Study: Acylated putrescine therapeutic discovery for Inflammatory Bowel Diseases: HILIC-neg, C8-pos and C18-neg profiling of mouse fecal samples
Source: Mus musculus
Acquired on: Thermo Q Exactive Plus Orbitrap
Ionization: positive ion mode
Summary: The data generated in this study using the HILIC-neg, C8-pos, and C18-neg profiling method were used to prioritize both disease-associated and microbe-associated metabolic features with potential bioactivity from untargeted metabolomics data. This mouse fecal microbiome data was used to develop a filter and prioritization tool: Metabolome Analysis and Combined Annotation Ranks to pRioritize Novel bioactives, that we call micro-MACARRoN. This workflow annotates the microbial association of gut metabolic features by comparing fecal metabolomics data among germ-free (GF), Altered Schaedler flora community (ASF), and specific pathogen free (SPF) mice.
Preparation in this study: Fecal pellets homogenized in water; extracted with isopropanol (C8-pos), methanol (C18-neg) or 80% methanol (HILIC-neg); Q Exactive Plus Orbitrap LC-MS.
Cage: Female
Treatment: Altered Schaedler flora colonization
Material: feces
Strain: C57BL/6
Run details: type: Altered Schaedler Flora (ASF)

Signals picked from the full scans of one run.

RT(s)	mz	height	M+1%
21	449.153	7.0e5	24
27	313.273	2.2e5	-
31	237.074	6.9e5	-
33	238.067	2.9e5	-
34	297.106	6.8e5	13
34	251.160	6.4e5	12
34	274.139	5.6e5	11
34	294.167	3.4e5	11
34	252.045	4.2e5	11
34	392.178	3.2e5	16
34	510.179	2.2e5	21
34	357.249	3.9e5	18
34	348.126	3.5e5	13
34	246.094	1.1e6	9
35	346.089	7.8e5	-
35	244.140	6.6e5	10
35	464.187	6.2e5	20
35	319.161	5.0e5	-
35	262.068	3.7e5	-
35	309.165	3.5e5	14
35	226.951	3.4e5	-
35	266.159	6.5e5	12
35	301.150	6.2e5	11
35	259.069	4.0e5	11
35	527.158	7.6e5	21
35	255.134	5.0e5	-
35	258.156	4.3e5	11
35	491.246	3.8e5	22
36	243.095	1.0e6	13
36	228.145	9.5e5	-
36	227.079	9.0e5	-
36	522.202	8.0e5	24
36	356.217	5.9e5	18
36	258.110	3.9e5	-
36	328.079	3.8e5	-
36	530.151	2.8e5	-
36	365.105	2.3e5	-
36	263.073	2.2e5	-
36	343.090	2.2e5	-
36	312.104	9.5e5	12
36	327.116	8.9e5	15
36	325.112	3.3e5	-
36	314.121	3.1e5	-
36	258.131	3.0e5	-
36	342.139	1.1e6	13
36	236.149	9.4e5	11
36	393.168	3.0e5	-
36	313.137	2.7e5	-
36	266.095	2.5e5	-
36	330.154	2.3e5	-
37	264.144	5.4e5	-
37	235.119	1.3e6	13
37	266.186	4.3e5	18
37	305.134	3.8e5	-
37	283.165	2.6e5	-
37	237.134	2.3e5	-
37	267.134	1.3e6	14
37	398.228	1.0e6	20
37	289.139	6.0e5	-
37	511.291	5.5e5	35
37	354.154	4.3e5	-
37	306.180	4.0e5	19
37	274.092	3.9e5	-
37	313.175	3.7e5	21
37	303.118	3.6e5	-
37	299.160	3.2e5	-
37	294.181	3.1e5	-
37	341.110	2.8e5	-
37	516.192	2.5e5	-
37	472.144	2.4e5	-
37	237.159	2.3e5	-
37	539.322	8.5e5	33
37	325.137	6.0e5	13
37	271.140	6.0e5	-
37	269.149	5.5e5	17
37	291.134	4.7e5	-
37	309.200	4.1e5	-
37	281.186	3.9e5	-
37	240.123	3.7e5	-
37	257.100	3.1e5	-
38	244.079	1.3e6	-
38	226.155	6.4e5	-
38	317.149	6.0e5	-
38	348.098	3.9e5	22
38	304.165	2.7e5	-
38	470.186	2.5e5	-
38	280.091	6.4e5	-
38	494.210	5.4e5	-
38	287.142	5.2e5	-
38	457.174	3.7e5	-
38	260.053	3.3e5	-
38	251.137	3.2e5	-
38	263.233	2.6e5	-
38	280.165	2.5e5	-
38	396.212	2.5e5	-
38	261.095	2.3e5	-
38	228.084	5.5e5	-
38	320.171	3.9e5	-
38	327.095	3.4e5	-
38	312.124	3.2e5	-
